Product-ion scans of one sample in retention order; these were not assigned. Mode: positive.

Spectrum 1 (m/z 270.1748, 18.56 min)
(57.0702 1) (95.0856 1) (96.0890 1) (107.0858 1) (109.1013 1) (110.1046 1) (123.0806 1) (123.1168 1) (124.1204 1) (139.0755 1) (151.0755 1) (153.0912 1) (154.0946 2) (158.0497 39) (164.1518 2) (166.1670 3) (192.1464 1) (206.1621 2) (207.1740 1) (210.1570 4) (214.1123 39) (220.1419 1) (224.1726 1) (234.1575 2) (238.1525 1) (252.1676 4) (253.1440 1) (270.1750 100)

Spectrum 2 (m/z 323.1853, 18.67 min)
(57.0702 44) (95.0854 23) (109.1013 18) (113.0962 24) (119.0858 18) (121.1013 14) (147.0807 16) (161.0963 30) (163.1118 16) (179.1069 22) (189.0914 67) (203.1433 19) (207.1020 52) (217.1225 14) (219.1748 17) (231.1016 19) (231.1380 24) (235.0970 23) (235.1693 22) (245.1540 45) (253.1069 15) (263.1646 100) (273.1487 31) (277.1808 34) (291.1221 16) (291.1592 78) (305.1753 28) (323.1816 56)

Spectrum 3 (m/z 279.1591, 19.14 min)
(57.0702 7) (95.0854 4) (107.0855 3) (109.1013 3) (119.0857 3) (121.1013 3) (131.0856 3) (133.1012 3) (145.1011 4) (149.0235 100) (159.1170 4) (163.0755 3) (163.1119 3) (167.0339 4) (173.1325 4) (187.1482 3) (201.1276 5) (205.0862 4) (205.1225 4) (205.1588 3) (219.1382 21) (233.1537 5) (237.1277 3) (247.1329 6) (251.1642 7) (261.1489 22) (261.1851 5) (279.1577 56)

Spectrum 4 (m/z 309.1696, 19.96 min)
(57.0702 12) (59.0495 14) (93.0699 12) (95.0855 18) (99.0805 13) (109.1012 21) (121.1011 21) (123.0805 15) (133.1013 22) (135.1170 12) (139.0392 25) (147.1169 15) (171.1170 20) (175.1120 16) (193.0861 26) (199.1117 24) (207.1015 14) (217.1225 100) (218.8086 17) (245.1175 76) (249.1490 37) (249.1846 15) (263.2006 17) (277.1436 88) (277.1802 25) (291.1580 14) (291.1952 33) (309.1673 63)

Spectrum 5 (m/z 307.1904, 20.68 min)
(57.0703 7) (69.0700 12) (95.0856 10) (97.0649 53) (109.1012 8) (115.0392 6) (119.0857 8) (121.1015 8) (135.1169 8) (137.0964 7) (149.0966 9) (159.0807 6) (177.0915 10) (187.1486 7) (191.1070 14) (219.1016 8) (229.1595 12) (233.1545 11) (247.1695 21) (251.1282 11) (257.1538 7) (261.1853 9) (261.2215 10) (275.1642 23) (279.1957 68) (289.1804 16) (289.2163 14) (307.1888 100)

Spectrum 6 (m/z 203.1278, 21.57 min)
(55.0546 15) (67.0545 9) (69.0699 9) (81.0701 8) (83.0856 71) (93.0700 14) (95.0857 11) (97.1014 51) (105.0700 10) (107.0857 19) (111.0445 8) (111.0806 48) (119.0858 15) (121.1016 8) (125.0963 90) (129.0910 9) (133.1013 16) (135.0805 13) (139.0757 20) (143.1069 21) (147.1169 21) (153.0914 14) (157.0863 36) (161.0963 47) (175.1484 8) (185.1327 10) (189.1123 100) (203.1277 50)

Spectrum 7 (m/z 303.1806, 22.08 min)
(109.1012 2) (153.0033 5) (155.0192 15) (171.0141 75) (219.0869 4) (221.1026 22) (237.0976 61) (243.1747 2) (271.1688 3) (285.1697 8) (303.1805 100)

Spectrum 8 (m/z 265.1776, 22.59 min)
(69.0700 5) (70.9414 4) (71.0493 4) (83.0856 5) (95.0856 12) (97.1012 5) (109.1011 11) (121.1010 7) (123.1168 5) (140.8337 5) (149.1330 6) (181.1297 5) (191.1800 5) (216.9460 10) (216.9582 10) (223.9301 4) (228.2678 4) (229.1950 6) (247.2421 7) (265.1783 100)

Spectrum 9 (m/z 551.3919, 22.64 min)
(70.9181 11) (71.9351 9) (79.9841 12) (125.1306 14) (157.8525 10) (187.0479 11) (202.1485 12) (279.1928 86) (295.1882 100) (304.1828 12) (363.7959 11) (404.9486 11) (473.6907 10)

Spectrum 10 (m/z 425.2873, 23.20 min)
(50.9006 6) (62.0399 6) (91.9093 6) (101.9192 5) (110.1334 5) (182.7971 6) (186.9449 6) (211.0224 6) (250.1838 6) (308.7202 6) (355.6755 7) (379.2816 49) (425.2886 100)

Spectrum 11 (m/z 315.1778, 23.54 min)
(64.9813 2) (99.8911 3) (269.0172 2) (315.1779 100)

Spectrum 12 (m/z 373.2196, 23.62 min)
(63.9515 3) (65.0218 3) (92.9956 4) (125.0965 4) (185.7939 4) (215.0376 5) (216.8561 13) (226.2584 4) (262.7228 4) (290.8441 4) (333.1241 3) (373.2199 100)

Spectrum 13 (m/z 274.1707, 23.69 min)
(178.1670 6) (189.1262 4) (196.1781 4) (216.8754 18) (235.0213 5) (274.1704 100)

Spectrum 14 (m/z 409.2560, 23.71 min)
(126.0749 5) (173.2237 4) (218.2462 14) (272.7121 4) (282.9537 4) (325.1537 4) (389.1014 5) (409.2561 100)

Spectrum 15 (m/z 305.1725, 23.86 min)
(88.0179 6) (96.0469 8) (98.9895 7) (113.0431 7) (149.8275 8) (171.0523 7) (190.1286 7) (280.2974 7) (287.8498 8) (303.2323 7) (305.1727 100)

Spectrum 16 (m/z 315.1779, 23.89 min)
(57.0702 4) (64.9915 3) (74.1039 4) (87.9678 3) (138.1756 4) (236.0418 4) (315.1781 100)

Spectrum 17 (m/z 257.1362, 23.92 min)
(95.9417 5) (105.0572 5) (121.9724 5) (257.1366 100)

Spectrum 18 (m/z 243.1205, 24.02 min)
(70.0050 4) (81.0700 5) (109.1015 7) (203.0904 5) (217.9585 15) (229.1806 11) (243.1206 100)

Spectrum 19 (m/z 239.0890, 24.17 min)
(147.0800 4) (239.0895 100)

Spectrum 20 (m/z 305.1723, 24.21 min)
(57.0874 4) (84.0337 5) (88.0955 5) (108.8462 5) (152.8196 7) (218.0485 5) (246.2897 7) (305.1727 100)

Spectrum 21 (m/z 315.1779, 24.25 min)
(52.9482 3) (53.9898 2) (63.0628 3) (69.9723 3) (95.0855 5) (97.1012 4) (109.1012 8) (123.1168 8) (205.1958 4) (215.9425 4) (248.8810 3) (265.2164 5) (301.2370 5) (315.1778 100)

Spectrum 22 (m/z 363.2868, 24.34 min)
(58.0130 8) (70.0588 7) (85.1217 8) (193.0693 9) (237.8145 10) (282.2625 8) (363.2868 100)

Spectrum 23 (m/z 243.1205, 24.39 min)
(71.1052 4) (126.1156 5) (150.9987 5) (181.8714 5) (207.0851 5) (243.1208 100)

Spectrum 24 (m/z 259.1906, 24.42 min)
(62.0153 27) (76.0679 28) (86.0751 27) (101.0600 35) (114.9823 34) (135.1172 31) (149.1329 66) (159.1176 30) (167.1430 35) (181.1592 33) (245.1749 100) (247.8728 34) (259.1908 52)

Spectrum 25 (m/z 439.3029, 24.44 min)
(100.8624 4) (217.9487 11) (379.2820 16) (439.3029 100)

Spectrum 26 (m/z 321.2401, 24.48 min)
(69.0271 4) (91.9203 6) (107.8912 5) (143.9840 5) (149.0246 6) (159.0237 6) (242.0714 6) (280.9455 5) (321.2406 100)

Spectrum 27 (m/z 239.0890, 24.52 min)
(141.9796 4) (239.0893 100)

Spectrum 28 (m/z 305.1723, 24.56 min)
(57.0022 5) (60.9820 4) (97.9552 5) (169.9877 5) (305.1724 100)

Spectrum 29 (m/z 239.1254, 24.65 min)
(50.9348 13) (55.9516 14) (133.8249 15) (153.9647 14) (160.0916 15) (166.9867 18) (239.1259 100)

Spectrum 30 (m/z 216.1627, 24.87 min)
(92.0001 92) (113.9073 92) (153.8775 100)

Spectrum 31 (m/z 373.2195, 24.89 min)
(53.0424 3) (61.9495 4) (73.0647 4) (78.9221 3) (184.8124 5) (207.2565 4) (215.7632 25) (222.1952 4) (373.2200 100)

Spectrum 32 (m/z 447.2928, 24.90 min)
(59.9978 5) (76.0046 5) (108.0882 5) (149.0240 9) (180.0657 6) (232.2111 5) (240.7456 5) (325.7721 6) (380.8203 5) (447.2930 100)

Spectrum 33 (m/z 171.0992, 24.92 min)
(69.0700 4) (71.8958 4) (71.9283 3) (72.0359 3) (83.0857 5) (89.0709 6) (106.1072 4) (111.0806 4) (135.1167 5) (153.1023 4) (171.0993 100)

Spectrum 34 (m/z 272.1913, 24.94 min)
(78.9790 5) (170.0025 7) (272.1907 100)

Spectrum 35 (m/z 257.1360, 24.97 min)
(69.9024 4) (145.9884 4) (219.1416 4) (257.1363 100)

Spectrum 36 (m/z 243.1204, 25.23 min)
(133.1015 6) (196.1145 6) (220.0402 10) (243.1208 100)

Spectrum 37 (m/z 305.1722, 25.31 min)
(137.9840 5) (219.8847 13) (305.1724 100)

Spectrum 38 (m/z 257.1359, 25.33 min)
(56.9977 2) (90.0197 3) (171.8680 3) (176.1698 3) (187.0950 3) (199.9055 3) (213.9961 3) (215.8024 13) (221.8801 3) (257.1363 100)

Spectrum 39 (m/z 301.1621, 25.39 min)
(56.0137 6) (61.0579 6) (83.9227 6) (90.9385 7) (166.9650 7) (205.1951 9) (245.0068 8) (255.1578 9) (256.2966 8) (286.0479 10) (287.2227 10) (301.1619 100)

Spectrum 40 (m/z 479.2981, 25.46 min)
(74.0940 7) (126.1249 6) (310.2612 7) (312.3367 8) (322.7339 7) (419.2771 29) (451.2141 6) (479.2987 100)

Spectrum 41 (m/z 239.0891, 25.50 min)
(69.9147 5) (105.0333 6) (139.0797 6) (163.0754 7) (197.0570 5) (207.0959 6) (239.0899 100)

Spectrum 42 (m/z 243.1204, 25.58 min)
(55.0725 5) (71.8893 5) (98.0089 6) (137.0448 6) (165.1285 8) (179.1429 7) (229.1802 14) (243.1208 100)

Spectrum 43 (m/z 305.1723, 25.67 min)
(71.9256 6) (107.9648 6) (183.1178 5) (305.1727 100)

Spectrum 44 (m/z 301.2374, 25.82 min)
(52.0525 47) (53.9633 48) (106.9578 44) (255.1569 55) (287.2246 49) (301.2372 100)

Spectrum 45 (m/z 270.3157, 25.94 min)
(95.0163 7) (118.9879 7) (162.1555 8) (169.9899 7) (266.1535 7) (270.3156 100)

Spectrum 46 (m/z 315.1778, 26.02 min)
(65.0305 3) (149.8629 3) (219.2113 3) (244.1746 3) (281.7999 3) (315.1780 100)

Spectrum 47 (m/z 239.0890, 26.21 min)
(59.9699 5) (67.9998 5) (118.0561 6) (123.1077 6) (152.0338 6) (163.0754 9) (167.9153 7) (180.0919 8) (214.1551 7) (220.0392 10) (239.0897 100)

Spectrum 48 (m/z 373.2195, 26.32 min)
(80.9252 4) (104.8796 4) (147.0988 4) (189.9555 4) (338.2170 3) (340.3181 4) (365.8680 4) (373.2194 100)

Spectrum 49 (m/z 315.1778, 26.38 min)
(58.9226 3) (59.9776 2) (66.9070 2) (72.8993 3) (82.9916 3) (83.8893 2) (87.0495 3) (126.0626 2) (137.9354 3) (178.8431 2) (315.1779 100)

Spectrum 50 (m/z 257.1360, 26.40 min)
(71.0300 5) (77.0255 5) (80.9223 6) (161.1327 6) (257.1364 100)

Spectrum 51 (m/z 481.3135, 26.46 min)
(61.9628 6) (61.9959 7) (86.8889 8) (125.1391 7) (147.9229 7) (274.2952 8) (337.0991 8) (421.2933 28) (481.3140 100)

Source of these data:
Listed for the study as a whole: Synechococcus, environmental samples
MS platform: Q Exactive HF
Preparation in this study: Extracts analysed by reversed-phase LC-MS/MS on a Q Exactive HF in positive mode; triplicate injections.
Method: positive mode LC-MS/MS, Q Exactive HF
Material: marine dissolved organic matter
Project: DOM Interlab-LCMS 2021 - Lab24
Keywords: InterLab Study, DOM
